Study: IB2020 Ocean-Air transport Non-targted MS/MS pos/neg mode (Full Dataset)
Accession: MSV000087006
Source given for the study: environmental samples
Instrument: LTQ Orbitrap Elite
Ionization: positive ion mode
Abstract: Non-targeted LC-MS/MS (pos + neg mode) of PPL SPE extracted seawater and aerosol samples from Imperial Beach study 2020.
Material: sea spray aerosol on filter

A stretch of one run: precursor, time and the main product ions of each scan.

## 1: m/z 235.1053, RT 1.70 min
mz,intensity
235.1064,999
151.0384,534
111.0530,147
217.1220,25
217.0857,21
207.0306,20
217.1583,18
189.0912,16
161.0950,15
175.0746,15

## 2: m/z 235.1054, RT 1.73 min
mz,intensity
235.1062,999
151.0383,503
111.0531,170
217.1207,27
217.1570,25
207.0993,21
175.0741,19
217.0844,19
175.1101,17
189.0893,15

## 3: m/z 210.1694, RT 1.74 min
mz,intensity
210.1666,999
186.9634,478
144.9594,445
204.9739,223
192.0988,168
128.0700,158
64.8906,135
162.0880,134
61.0120,134
155.0906,130

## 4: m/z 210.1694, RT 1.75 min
mz,intensity
210.1671,999
186.9652,361
144.9610,265
192.1360,150
136.8641,137
153.0477,135
178.0855,127
159.8168,126
187.0074,123
128.0592,119

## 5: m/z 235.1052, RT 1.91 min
mz,intensity
235.1060,999
151.0382,509
111.0529,178
189.1268,25
217.0852,23
217.1588,22
189.0905,20
217.1217,16
175.1114,16
161.0958,16

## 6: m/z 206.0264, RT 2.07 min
mz,intensity
206.0263,999
151.9921,719
152.9999,634
164.9998,24

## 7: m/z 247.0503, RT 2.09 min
mz,intensity
247.0504,999
205.0843,20
229.0841,20
229.1578,18
229.1217,17
201.0891,15
99.1198,13
176.7860,11
211.1109,11
189.0907,11

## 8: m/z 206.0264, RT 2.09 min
mz,intensity
206.0263,999
151.9921,675
152.9999,623
164.9999,16

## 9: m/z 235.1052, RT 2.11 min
mz,intensity
235.1062,999
151.0383,511
111.0530,191
217.0858,26
217.1222,23
217.1582,21
175.0757,17
193.1220,17
207.1020,17
189.0906,17

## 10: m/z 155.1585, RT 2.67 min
mz,intensity
155.1584,999
121.0975,764
92.0599,284
91.0537,166
131.9736,18

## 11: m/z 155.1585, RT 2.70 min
mz,intensity
155.1584,999
121.0975,759
92.0599,288
91.0537,172

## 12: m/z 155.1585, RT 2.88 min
mz,intensity
155.1586,999
121.0976,752
92.0600,263
91.0537,173
131.9738,68
113.9632,41
109.0644,20

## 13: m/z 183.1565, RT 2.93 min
mz,intensity
165.1459,999
183.1572,77
165.0908,29
123.0799,21
105.0328,21

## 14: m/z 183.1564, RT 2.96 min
mz,intensity
165.1458,999
183.1566,79
161.0639,24

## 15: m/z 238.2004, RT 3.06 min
mz,intensity
220.1698,999
52.9031,448
220.1328,431
138.1271,404
144.1280,382
61.9575,379
55.9533,374
103.8771,373
74.9264,367
67.0248,307

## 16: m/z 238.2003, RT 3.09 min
mz,intensity
220.1672,999
220.1322,784
55.0167,461
127.9782,457
99.9222,412
183.8459,400
98.9498,380
167.1392,378
83.9118,375
166.1971,375

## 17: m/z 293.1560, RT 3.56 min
mz,intensity
293.1568,999
171.1199,872
275.1456,55
105.0324,39
153.1102,24

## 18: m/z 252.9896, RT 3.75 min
mz,intensity
252.9896,999
235.0942,348
207.1006,321
235.1315,220
221.0782,210
193.0850,186
235.1682,128
165.0905,117
179.0680,105
195.1572,78

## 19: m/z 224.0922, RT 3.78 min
mz,intensity
179.0695,999
200.9708,51
128.1429,31
206.1182,24
155.9738,23

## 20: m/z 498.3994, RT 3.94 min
mz,intensity
453.3412,999
435.3304,717
322.2495,132
210.1487,24
430.1654,24
452.3291,23
209.1628,22
308.7064,21
447.3668,21

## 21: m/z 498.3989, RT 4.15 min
mz,intensity
453.3412,999
435.3308,373
480.2437,69
255.1695,60
226.1426,53
336.2298,52
210.1479,50
128.1066,44
354.2080,42
246.1477,34

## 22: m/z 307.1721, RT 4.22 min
mz,intensity
185.1358,999
307.1723,733
186.1391,78

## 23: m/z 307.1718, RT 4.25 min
mz,intensity
185.1356,999
307.1719,767
186.1389,81

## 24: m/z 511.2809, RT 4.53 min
mz,intensity
511.2819,999
473.3074,785
474.3104,191
475.3130,114

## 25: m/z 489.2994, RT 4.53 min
mz,intensity
489.2998,999
451.3253,649
471.2891,507
433.3149,207
210.1478,152
324.2628,96
453.3307,92
336.2263,73
372.1844,69
209.1636,66

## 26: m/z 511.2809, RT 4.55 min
mz,intensity
511.2816,999
473.3071,858
475.3128,124

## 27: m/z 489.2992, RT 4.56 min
mz,intensity
451.3256,999
471.2894,746
433.3151,323
210.1477,233
453.3314,149
324.2625,127
209.1639,111
336.2265,106
372.1849,100
245.1212,72

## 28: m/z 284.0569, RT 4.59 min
mz,intensity
261.0408,999
279.0528,139
284.0579,134
114.0661,104
252.1704,98
205.1268,63
243.0315,63
238.1520,55
84.0366,37
224.2086,35

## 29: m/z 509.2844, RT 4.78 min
mz,intensity
509.2844,999
473.3081,154
474.3109,39

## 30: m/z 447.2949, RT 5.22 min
mz,intensity
447.2914,999
429.2848,618
253.1545,406
178.1211,268
305.1833,253
210.1476,224
348.1886,201
226.1889,168
330.1771,167
204.1001,140

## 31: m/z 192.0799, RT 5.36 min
mz,intensity
192.0800,999
169.0641,203
168.9778,14
187.0448,12
145.0653,6
174.0921,6
127.1167,6
127.1247,5
140.9815,5
136.0762,5

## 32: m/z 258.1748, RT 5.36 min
mz,intensity
169.0914,999
168.0880,877
167.0849,339
152.0584,94
184.1213,42
249.9884,37
65.0503,34
246.8477,33
244.7510,33
146.8520,32

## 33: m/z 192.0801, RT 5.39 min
mz,intensity
192.0799,999
169.0639,309
168.9768,20
187.0434,13
145.0645,13
152.0587,11
140.9824,10
164.0784,9
151.0535,7

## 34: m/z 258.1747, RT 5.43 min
mz,intensity
169.0913,999
168.0882,789
167.0845,394
248.1981,77
189.9354,51
126.8683,51
129.0532,48
152.0624,47
233.8521,46
122.8833,44

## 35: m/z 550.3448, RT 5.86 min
mz,intensity
550.3454,999
363.2237,319
211.7973,48
342.8238,47
91.0574,47
183.7966,45
211.1528,45
348.7755,45
109.1012,44
283.0991,43

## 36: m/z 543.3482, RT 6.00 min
mz,intensity
511.3224,999
543.3517,565
479.2971,357
462.2693,54
146.1070,52
255.1694,51
469.1484,51
316.3628,51
157.8935,50
272.0289,49

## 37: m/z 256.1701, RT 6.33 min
mz,intensity
167.0847,999
256.1662,70
160.0830,24
238.1775,20

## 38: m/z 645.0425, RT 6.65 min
mz,intensity
291.0382,999
292.0457,436
264.0145,237
324.0344,142
238.9296,118
256.9398,90
282.0271,54
220.9742,50
100.0756,48
332.0659,45

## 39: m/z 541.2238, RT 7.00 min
mz,intensity
541.2186,999
369.1503,270
395.1641,160
459.2242,77
441.1875,76
319.2243,62
100.8791,58
175.9044,57
243.8897,55
392.2539,51

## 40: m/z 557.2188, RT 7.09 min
mz,intensity
557.2127,999
367.1342,926
281.0982,923
299.1083,727
385.1448,522
453.1693,430
471.1802,356
195.0627,229
213.0714,103
380.3969,56

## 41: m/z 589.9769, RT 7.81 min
mz,intensity
323.0098,999
345.9995,682
291.0383,297
377.9899,148
364.0108,38
255.0955,31
230.9731,30
293.9697,22
332.0670,22
151.0753,21

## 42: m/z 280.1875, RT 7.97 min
mz,intensity
205.1350,999
262.1844,216
195.1019,145
219.0651,134
203.7635,129
141.0891,121
62.0665,107

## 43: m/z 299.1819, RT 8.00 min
mz,intensity
299.1815,999
281.1536,40
214.2418,40
281.1889,32
253.1579,29
95.0849,19
106.8551,18
187.1129,17
254.2462,17
134.1047,17

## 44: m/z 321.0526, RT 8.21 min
mz,intensity
321.0526,999
189.0043,247
187.0088,142
100.0751,110
255.1127,64
190.0121,48
188.0166,34
155.0369,32
257.1078,31
157.0323,15

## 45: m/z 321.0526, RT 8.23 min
mz,intensity
321.0529,999
189.0047,246
187.0090,143
100.0753,103
255.1138,69
190.0124,55
155.0373,31
257.1095,31
188.0176,28
250.0163,16

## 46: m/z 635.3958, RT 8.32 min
mz,intensity
635.3867,999
563.3742,240
135.0884,15
291.1669,11
167.0216,11
121.8879,10
84.9619,10
59.8963,10

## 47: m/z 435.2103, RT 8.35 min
mz,intensity
335.1216,999
223.0677,551
235.0331,345
155.0671,296
146.9813,252
265.0807,109
412.1092,76
217.0232,74
321.1421,69
430.1159,63

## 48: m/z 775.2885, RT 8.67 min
mz,intensity
551.2090,999
345.1398,335
775.2864,248
247.0689,178
569.2192,163
519.1824,95
326.7833,56
513.9825,54
738.3018,53
198.8065,52

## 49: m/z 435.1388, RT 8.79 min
mz,intensity
412.1215,999
430.1321,818
407.1165,544
389.1057,150
394.1089,102
313.0169,86
299.0015,83
225.1590,83
369.0815,44
371.0982,41

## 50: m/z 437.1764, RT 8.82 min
mz,intensity
432.1332,999
414.1219,418
334.1663,217
409.1148,139
233.0821,134
337.1378,126
232.0739,96
246.0896,86
219.0663,75
342.9998,70

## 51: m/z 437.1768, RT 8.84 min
mz,intensity
432.1323,999
414.1219,394
334.1656,322
409.1161,168
233.0821,160
247.0977,93
246.0896,86
232.0744,76
396.1104,69
352.1771,57

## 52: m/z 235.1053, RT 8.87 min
mz,intensity
235.1054,999
151.0386,568
111.0532,228
152.0418,25

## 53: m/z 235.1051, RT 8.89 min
mz,intensity
235.1052,999
151.0385,465
111.0531,180

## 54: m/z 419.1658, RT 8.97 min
mz,intensity
391.1440,999
409.1546,530
414.1590,122
373.1337,49
337.1110,48

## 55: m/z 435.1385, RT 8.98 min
mz,intensity
407.1172,999
412.1224,919
430.1333,684
389.1064,263
435.1393,130
394.1107,95
369.0803,93
351.0709,36
371.0932,28
271.0773,26

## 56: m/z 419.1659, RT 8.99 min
mz,intensity
391.1443,999
409.1545,573
414.1595,96
373.1374,44
261.1442,27

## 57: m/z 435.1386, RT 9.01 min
mz,intensity
407.1170,999
412.1222,590
430.1332,430
389.1063,258
369.0801,108
435.1381,93
394.1104,55
285.0929,28
351.0687,28
367.0643,23

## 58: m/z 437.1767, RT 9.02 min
mz,intensity
432.1328,999
219.0668,608
232.0746,541
409.1168,491
414.1219,374
218.0594,273
233.0823,165
274.1214,129
299.0228,117
311.0229,114

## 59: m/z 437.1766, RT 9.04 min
mz,intensity
432.1326,999
219.0667,631
232.0745,525
409.1162,503
414.1218,363
218.0591,273
311.0226,137
233.0823,132
274.1213,121
231.0671,105

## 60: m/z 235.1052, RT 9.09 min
mz,intensity
235.1051,999
151.0383,444
111.0530,161
159.1161,19
217.1575,12
